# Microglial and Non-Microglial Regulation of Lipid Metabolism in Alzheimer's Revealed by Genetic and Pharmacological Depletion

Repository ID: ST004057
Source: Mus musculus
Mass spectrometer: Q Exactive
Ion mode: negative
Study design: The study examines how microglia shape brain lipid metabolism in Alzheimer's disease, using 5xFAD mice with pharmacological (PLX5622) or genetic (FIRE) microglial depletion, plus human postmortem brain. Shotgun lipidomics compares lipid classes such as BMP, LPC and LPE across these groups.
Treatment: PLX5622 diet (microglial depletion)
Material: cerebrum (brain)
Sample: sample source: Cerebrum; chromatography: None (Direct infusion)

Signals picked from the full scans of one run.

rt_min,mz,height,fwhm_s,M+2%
2.59,795.548,3.5e4,3,-
2.59,827.942,3.4e4,5,-
2.59,772.986,3.3e4,9,-
2.59,563.503,3.2e4,5,-
2.59,557.456,3.1e4,3,-
2.59,818.434,3.1e4,15,-
2.59,700.525,3.0e4,6,-
2.59,571.258,3.0e4,6,-
2.59,916.919,3.0e4,22,-
2.59,785.701,2.9e4,10,-
2.59,597.957,2.9e4,10,-
2.59,635.448,2.7e4,6,-
2.59,733.413,2.5e4,20,-
2.59,709.340,2.4e4,4,-
2.59,716.521,2.4e4,4,-
2.59,901.427,2.2e4,7,-
2.59,710.946,2.1e4,5,-
2.59,566.521,2.1e4,7,-
2.59,836.577,2.1e4,11,-
2.59,685.445,2.1e4,3,-
2.60,783.930,5.3e4,8,-
2.60,678.906,5.2e4,13,-
2.60,825.434,5.1e4,3,-
2.60,696.944,3.3e4,12,-
2.60,977.883,3.0e4,13,-
2.60,620.864,2.6e4,7,-
2.61,572.430,1.8e4,7,-
2.62,910.890,1.7e4,3,-
2.63,944.822,2.3e4,9,-
2.65,600.511,1.8e4,3,-
2.66,718.441,2.1e4,9,-
2.66,588.954,1.3e4,5,-
2.67,743.940,4.2e4,10,-
2.67,768.438,3.5e4,4,-
2.67,958.422,3.3e4,13,-
2.67,812.443,2.8e4,4,-
2.67,866.923,2.7e4,6,-
2.67,591.476,2.6e4,9,-
2.67,583.258,2.6e4,18,-
2.67,623.466,2.6e4,8,-
